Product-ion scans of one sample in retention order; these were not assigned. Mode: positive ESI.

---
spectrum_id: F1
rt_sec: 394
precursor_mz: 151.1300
peak_list:
  - [110.036, 3.3]
  - [120.081, 8.8]
  - [122.096, 5.8]
  - [123.101, 3.3]
  - [128.986, 2.8]
  - [132.003, 4.5]
  - [134.096, 26.0]
  - [135.104, 100.0]
  - [136.106, 10.4]
  - [151.132, 22.9]

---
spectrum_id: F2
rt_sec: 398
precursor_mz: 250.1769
peak_list:
  - [119.047, 24.1]
  - [156.003, 15.1]
  - [168.938, 13.3]
  - [198.933, 13.5]
  - [201.968, 13.9]
  - [207.134, 12.7]
  - [208.968, 12.7]
  - [217.031, 12.7]
  - [226.949, 13.5]
  - [250.176, 100.0]

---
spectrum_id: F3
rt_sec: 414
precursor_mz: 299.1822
peak_list:
  - [177.978, 16.0]
  - [219.955, 16.2]
  - [234.007, 15.0]
  - [257.242, 14.1]
  - [260.964, 16.0]
  - [266.165, 21.2]
  - [275.889, 14.8]
  - [282.925, 14.1]
  - [283.977, 16.7]
  - [299.182, 100.0]

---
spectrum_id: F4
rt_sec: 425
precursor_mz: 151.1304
peak_list:
  - [107.067, 3.4]
  - [115.052, 4.4]
  - [120.082, 11.6]
  - [121.084, 7.0]
  - [132.004, 4.6]
  - [134.096, 41.5]
  - [135.103, 100.0]
  - [136.108, 10.9]
  - [138.064, 3.7]
  - [151.131, 23.7]

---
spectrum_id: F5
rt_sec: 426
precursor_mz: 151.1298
peak_list:
  - [93.057, 1.8]
  - [107.070, 4.5]
  - [120.055, 2.0]
  - [120.081, 9.0]
  - [121.085, 2.2]
  - [132.002, 4.6]
  - [134.096, 26.7]
  - [135.104, 100.0]
  - [136.106, 11.5]
  - [151.129, 13.8]

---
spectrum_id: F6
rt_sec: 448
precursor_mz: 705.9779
peak_list:
  - [304.158, 14.5]
  - [377.456, 14.5]
  - [438.774, 14.5]
  - [499.986, 14.7]
  - [601.977, 15.0]
  - [627.133, 14.0]
  - [644.011, 100.0]
  - [645.013, 31.4]
  - [645.997, 18.1]
  - [662.859, 20.3]

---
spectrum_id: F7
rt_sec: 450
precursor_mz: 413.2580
peak_list:
  - [135.001, 14.1]
  - [154.946, 14.6]
  - [197.122, 14.8]
  - [252.909, 17.1]
  - [271.226, 100.0]
  - [272.227, 30.5]
  - [339.190, 14.6]
  - [342.233, 15.5]
  - [347.881, 19.2]
  - [352.884, 14.3]

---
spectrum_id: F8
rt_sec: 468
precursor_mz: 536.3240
peak_list:
  - [176.109, 13.2]
  - [259.058, 10.6]
  - [303.947, 11.6]
  - [307.207, 11.8]
  - [421.263, 14.6]
  - [422.268, 14.0]
  - [450.275, 11.9]
  - [467.260, 16.2]
  - [517.103, 12.1]
  - [536.328, 100.0]

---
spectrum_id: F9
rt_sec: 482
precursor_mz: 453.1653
peak_list:
  - [181.157, 7.8]
  - [214.917, 7.2]
  - [221.002, 6.8]
  - [225.077, 7.6]
  - [247.917, 7.6]
  - [274.938, 6.6]
  - [292.958, 8.5]
  - [301.937, 8.2]
  - [378.094, 8.7]
  - [453.167, 100.0]

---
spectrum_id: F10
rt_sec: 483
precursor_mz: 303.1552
peak_list:
  - [171.947, 13.9]
  - [183.164, 14.1]
  - [202.178, 13.5]
  - [206.104, 11.5]
  - [240.926, 11.9]
  - [256.795, 12.1]
  - [257.187, 11.9]
  - [260.932, 19.1]
  - [280.127, 14.7]
  - [303.157, 100.0]

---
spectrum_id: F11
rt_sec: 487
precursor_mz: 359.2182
peak_list:
  - [101.946, 13.2]
  - [163.909, 6.9]
  - [208.009, 7.0]
  - [213.996, 7.3]
  - [293.937, 7.1]
  - [293.971, 7.8]
  - [303.004, 9.1]
  - [357.200, 15.5]
  - [357.228, 11.0]
  - [359.218, 100.0]

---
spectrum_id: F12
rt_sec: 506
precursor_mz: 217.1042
peak_list:
  - [105.034, 37.8]
  - [125.978, 15.4]
  - [160.991, 46.3]
  - [165.029, 13.5]
  - [178.980, 12.4]
  - [179.000, 35.2]
  - [181.010, 15.2]
  - [197.010, 16.7]
  - [215.031, 13.0]
  - [217.104, 100.0]

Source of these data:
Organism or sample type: Veillonella oral taxon 158
Mass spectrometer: maXis
Material: biofilm extract
Study: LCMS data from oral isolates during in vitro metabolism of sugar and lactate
